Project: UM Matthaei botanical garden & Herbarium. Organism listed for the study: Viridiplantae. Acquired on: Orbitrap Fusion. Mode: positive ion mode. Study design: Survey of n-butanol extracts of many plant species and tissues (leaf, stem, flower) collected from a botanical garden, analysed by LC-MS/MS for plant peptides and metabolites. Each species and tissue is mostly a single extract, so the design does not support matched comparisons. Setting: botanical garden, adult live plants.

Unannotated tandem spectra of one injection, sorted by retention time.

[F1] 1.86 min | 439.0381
96.9223 100
185.0422 7
203.0527 10
277.0899 2
365.1056 76
381.0794 20

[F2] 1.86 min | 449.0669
60.0452 12
94.0474 6
106.0502 77
107.0537 18
124.1594 6
185.0417 9
203.0528 13
219.0822 6
287.1389 6
365.1048 100
381.0787 53
403.0610 8

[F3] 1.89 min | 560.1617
185.0421 10
203.0527 12
218.0459 26
365.1056 100

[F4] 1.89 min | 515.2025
126.0665 7
196.0638 42
210.0796 10
319.0980 5
320.0657 5
320.1031 7
320.1405 3
341.1482 10
429.0654 4
432.1283 7
444.0438 4
445.0393 18
469.1959 11
515.2027 100

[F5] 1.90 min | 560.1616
152.0568 9
153.0614 3
185.0422 9
203.0528 12
218.0459 25
365.1056 100

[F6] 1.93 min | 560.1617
152.0568 5
185.0423 9
203.0528 12
218.0459 24
278.0540 2
365.1055 100

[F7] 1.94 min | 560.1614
152.0564 3
157.1011 3
159.1167 2
182.0814 4
185.0422 9
199.1482 16
203.0528 12
217.1588 14
218.0459 27
365.1056 100

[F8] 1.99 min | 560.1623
185.0419 8
199.1481 8
203.0527 12
217.1587 7
218.0460 25
365.1057 100

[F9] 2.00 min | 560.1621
115.9170 3
122.9303 4
185.0421 9
199.1481 9
203.0528 12
217.1593 12
218.0456 26
352.0691 4
365.1056 100
446.1731 4

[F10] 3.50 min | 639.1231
163.0388 4
213.0070 5
219.0176 8
237.0069 6
237.0288 5
255.0182 5
261.0069 4
279.0183 7
297.0284 4
321.0269 7
339.0388 100
357.0492 49
380.0638 7
477.0706 29

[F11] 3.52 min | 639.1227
163.0389 6
219.0172 6
237.0071 4
255.0177 5
279.0177 6
297.0289 4
321.0285 5
323.0613 5
339.0388 100
357.0492 53
380.0652 6
477.0707 60
501.0903 4
515.1011 5

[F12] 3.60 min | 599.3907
92.0296 2
120.0449 2
123.1169 5
159.0656 3
184.1695 24
202.1067 5
216.1232 77
242.1388 4
298.2023 9
302.1961 13
324.2200 2
459.2739 3
499.3019 15
599.3905 100

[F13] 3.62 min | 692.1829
141.8153 5
155.0701 10
187.0393 17
256.0594 23
282.0397 24
300.0497 13
328.0467 12
339.0460 6
339.0863 100
341.1011 17
367.0816 26
410.1200 5
517.0446 5
601.6642 5

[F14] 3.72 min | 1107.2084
163.0390 75
284.9882 14
353.0132 15
365.0345 12
381.0084 54
393.0292 28
399.0191 100
411.0395 23
555.0604 28
561.0518 23
573.0727 39
591.0811 15
735.1000 19
753.1113 18

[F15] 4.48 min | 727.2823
285.1233 10
295.1078 19
303.1340 21
313.1178 6
321.0868 5
339.0977 100
357.1094 4
381.1452 4
389.1341 9
425.1345 6
615.2465 9
641.2242 7
659.2348 65
677.2448 10

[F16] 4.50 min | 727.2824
91.0552 5
285.1239 10
295.1077 15
303.1342 17
313.1203 6
321.0887 5
337.0365 7
339.0978 100
389.1344 12
425.1373 6
615.2397 10
641.2236 5
659.2352 66
677.2446 10

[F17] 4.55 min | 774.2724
138.0913 3
166.0863 29
204.0659 9
206.0810 5
325.1183 45
329.1133 22
341.1132 10
373.1394 5
452.1826 4
476.1814 13
494.1924 100
508.2097 4
526.2200 8
573.1696 10

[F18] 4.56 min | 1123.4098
194.0817 3
418.1985 3
501.2341 16
637.2505 100
799.3035 11
961.3478 2

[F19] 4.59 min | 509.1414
134.9268 5
177.0547 18
178.0580 12
179.0594 10
219.0184 6
261.0730 23
291.0695 7
321.1025 8
339.1107 6
375.1128 6
383.1010 10
423.1321 14
465.1471 18
509.1418 100

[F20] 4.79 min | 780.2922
166.0862 16
204.0655 26
273.1234 5
285.1241 23
303.1350 28
325.1185 37
357.1450 12
462.1632 17
474.1663 54
506.1918 10
609.2397 14
627.2450 100
659.2699 11
748.2675 5

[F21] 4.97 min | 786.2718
138.0914 7
166.0864 66
204.0654 6
273.1238 7
325.1179 12
341.1136 27
353.1133 18
357.1449 7
373.1401 8
385.1396 11
478.1998 7
488.1778 15
506.1928 100
538.2193 23

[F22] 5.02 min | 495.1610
82.8819 2
111.9021 2
120.0806 2
197.1282 4
289.1118 4
307.1218 8
325.1325 3
391.1402 3
409.1534 80
427.1645 16
451.1660 27
495.1627 100

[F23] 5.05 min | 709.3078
166.0863 3
204.0656 4
325.1182 3
355.1288 8
367.1288 21
474.1653 4
488.1817 10
492.2125 4
520.2081 100
552.2343 31
627.2447 5

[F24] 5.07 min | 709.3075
166.0868 3
325.1196 2
355.1283 6
367.1287 21
474.1630 4
488.1825 10
492.2181 4
520.2095 100
552.2354 31
627.2454 6

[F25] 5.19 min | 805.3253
121.0650 33
201.0546 40
204.0656 17
272.1280 24
323.0916 16
325.1078 43
338.1376 15
354.1333 32
364.1183 17
458.1723 31
460.1760 34
462.1909 100
488.1714 33
611.2499 46

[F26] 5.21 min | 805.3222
121.0651 12
201.0546 16
325.1076 14
337.1178 19
354.1342 17
357.1448 20
458.1709 12
460.1758 18
462.1913 26
488.1725 17
490.1974 16
520.2079 64
522.2239 100
611.2507 17

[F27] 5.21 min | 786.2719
138.0914 9
166.0863 72
204.0656 8
325.1184 13
341.1132 24
353.1132 22
373.1393 8
385.1392 11
460.1869 6
465.1894 6
478.1980 9
488.1820 13
506.1925 100
538.2186 24

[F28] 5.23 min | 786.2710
138.0915 10
166.0864 69
204.0655 8
325.1187 13
341.1131 24
353.1131 20
357.1449 6
373.1396 9
385.1393 10
465.1907 8
478.1964 7
488.1813 11
506.1926 100
538.2187 25

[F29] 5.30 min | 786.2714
138.0913 10
166.0864 67
204.0661 8
273.1239 6
325.1180 13
341.1128 23
353.1127 20
357.1454 7
373.1388 8
385.1390 12
478.1965 8
488.1819 13
506.1925 100
538.2184 27

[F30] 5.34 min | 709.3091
166.0862 4
204.0657 4
303.1333 3
325.1171 3
354.1212 2
355.1285 8
367.1293 23
474.1661 7
488.1813 9
492.2135 5
520.2078 100
552.2346 34
627.2441 11

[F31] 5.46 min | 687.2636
279.1108 11
323.1002 50
353.1192 2
354.1230 4
355.1264 100

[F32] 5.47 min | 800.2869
166.0862 10
335.1017 6
355.1292 18
367.1285 49
399.1533 7
420.6521 5
488.1832 28
510.0870 5
520.2081 100
530.1911 8
552.2336 16
756.2949 13
768.2625 14
800.2918 17

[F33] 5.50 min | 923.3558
166.0864 26
204.0656 23
325.1187 20
353.1129 20
357.1443 20
367.1292 28
446.1706 21
458.1709 73
488.1816 38
506.1921 23
573.1718 18
611.2496 100
768.2607 54
859.3035 25

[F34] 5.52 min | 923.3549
166.0865 21
204.0652 22
325.1180 16
353.1124 18
357.1431 20
367.1298 19
458.1709 63
488.1819 32
506.1906 22
573.1700 19
611.2497 100
736.2374 18
768.2610 49
859.2995 26

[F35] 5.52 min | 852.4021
166.0865 19
204.0656 34
337.1165 26
357.1435 18
448.1874 21
460.1873 24
490.1964 56
492.2147 12
522.2233 30
613.2657 100
645.2921 32
652.2482 20
684.2736 15
775.3203 32

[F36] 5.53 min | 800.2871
166.0866 28
339.1348 11
341.1119 14
353.1130 57
355.1289 31
367.1288 86
460.1879 21
488.1812 100
506.1915 42
520.2068 33
530.1935 15
736.2311 27
747.2484 13
768.2598 42

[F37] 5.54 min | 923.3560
204.0655 25
325.1179 22
353.1133 21
367.1277 27
446.1729 17
458.1714 56
488.1798 29
506.1929 23
520.2086 19
593.2352 18
611.2487 100
736.2366 35
768.2612 52
859.3022 22

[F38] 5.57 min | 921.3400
166.0866 15
366.1206 25
383.1245 15
398.1473 11
407.1251 15
456.1541 17
476.1789 11
536.2042 29
550.2184 15
641.2593 34
755.2909 16
767.2535 25
798.2708 42
799.2798 100

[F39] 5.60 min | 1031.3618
194.0812 6
418.1968 4
441.2132 3
485.2393 24
577.2313 3
621.2555 100
783.3057 2
869.3088 23

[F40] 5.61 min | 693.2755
218.0810 29
236.0918 11
246.0759 10
250.0833 7
250.1074 100
287.1022 48
305.1134 68
315.1332 9
339.1346 36
357.1440 28
371.1620 18
504.1755 33
506.1930 15
536.2015 35

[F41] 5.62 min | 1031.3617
194.0816 5
418.1970 4
441.2136 2
485.2401 25
577.2286 3
621.2557 100
783.3071 3
869.3083 27
1031.3547 3

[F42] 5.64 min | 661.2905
138.0910 12
166.0863 71
204.0658 9
271.1103 10
283.1080 51
325.1187 20
341.1140 34
353.1121 29
373.1398 11
465.1895 14
478.1964 12
506.1921 100
538.2165 13
611.2232 9

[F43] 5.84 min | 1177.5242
435.1122 19
493.1547 6
619.3436 12
621.3599 6
745.7836 8
765.4042 77
767.4188 55
774.7053 6
783.4158 18
894.2185 5
987.4906 8
1031.4651 31
1133.5303 22
1177.5243 100

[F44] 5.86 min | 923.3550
166.0863 24
353.1132 30
355.1284 14
367.1284 42
458.1706 37
488.1825 69
506.1937 45
520.2108 18
530.1907 25
534.1863 24
611.2503 68
736.2372 22
768.2608 100
859.2971 20

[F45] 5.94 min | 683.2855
395.1214 13
417.2238 8
435.2367 20
485.1958 12
488.1762 18
528.1762 27
529.1833 7
544.2086 6
560.2062 15
561.2082 5
607.2544 11
639.2929 52
651.2432 21
683.2794 100

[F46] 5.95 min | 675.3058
204.0657 7
287.1393 3
357.1441 3
367.1284 3
399.1554 2
458.1708 6
520.2092 12
552.2343 100
611.2499 12
643.2772 5

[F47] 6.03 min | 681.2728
59.9490 3
354.3925 3
403.2090 6
433.2200 16
527.1662 9
558.1807 10
559.1791 7
579.2746 7
637.2823 68
673.4124 4
681.2728 100

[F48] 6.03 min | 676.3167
70.0658 22
173.0961 25
217.1224 22
247.1317 10
256.1358 19
259.1329 57
281.1385 16
311.1499 15
323.1491 100
459.1746 15
520.2084 10
521.2126 37
553.2377 8
612.2488 16

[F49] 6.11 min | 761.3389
166.0863 25
279.1124 46
291.1132 23
311.1386 28
402.1810 79
414.1814 52
444.1918 100
446.2061 25
476.2180 55
567.2610 90
606.2452 65
607.2529 24
638.2707 50
729.3123 27

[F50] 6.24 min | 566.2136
180.0652 2
335.1019 2
336.6523 3
339.1346 7
354.1219 6
355.1285 11
367.1286 26
430.1760 2
493.1884 2
502.1597 10
506.1918 12
534.1870 100
566.2153 3

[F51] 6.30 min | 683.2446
100.9493 6
138.1393 6
151.9544 6
158.9662 7
488.1598 10
521.2679 9
528.1585 8
529.1605 30
530.1663 6
607.2340 8
651.2224 100
683.2467 74

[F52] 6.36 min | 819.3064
180.0664 6
259.1453 15
285.1236 32
299.1030 7
339.0976 64
367.0923 92
385.1028 100
421.1984 9
447.1756 24
625.2299 23
657.2504 15
745.8910 6
787.2801 38
819.3067 28

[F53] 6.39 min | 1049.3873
105.0340 4
194.0816 7
418.1979 3
468.2138 2
485.2405 26
577.2278 2
621.2557 100
719.0082 2
751.3145 2
805.4429 2
887.1750 3
887.3330 27

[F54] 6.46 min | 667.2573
50.0415 3
57.9759 4
79.0255 4
141.0493 4
232.8115 4
340.1359 4
347.0943 10
371.0954 11
389.1049 77
415.0857 11
433.0953 100
484.3017 4
623.2654 25
667.2510 60

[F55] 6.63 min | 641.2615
166.0862 8
204.0656 100
243.1127 9
285.1233 78
325.1185 52
343.1288 7
357.1442 16
393.2611 6
412.1658 4
444.1929 4
456.1549 9
476.1826 7
488.1822 9
641.2559 5

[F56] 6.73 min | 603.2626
94.8914 8
95.0332 6
142.0184 7
148.0978 7
273.0957 30
371.1667 15
603.2628 100

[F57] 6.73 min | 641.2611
393.2618 2
443.1850 2
444.1927 4
470.1704 5
486.1676 2
487.1739 23
488.1817 100
609.2337 11

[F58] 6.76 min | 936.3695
291.0633 8
299.0912 9
309.0752 15
323.0911 24
453.1331 9
471.1445 6
481.1307 17
497.1246 7
499.1389 100
507.1100 22
525.1179 86
636.2231 19
662.2029 55
745.8518 7

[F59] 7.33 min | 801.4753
82.8747 2
91.0396 1
110.0854 1
184.0733 14
185.0769 2
307.2272 2
333.2036 8
430.8135 1
491.2620 32
515.0884 1
519.2950 2
523.2510 5
551.2837 7
801.4756 100

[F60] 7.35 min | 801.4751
82.8703 1
85.0292 2
184.0735 13
185.0767 2
305.1737 1
333.2043 6
491.2626 27
519.2937 3
523.2496 6
548.5559 1
551.2822 6
639.4230 2
745.8595 2
801.4754 100
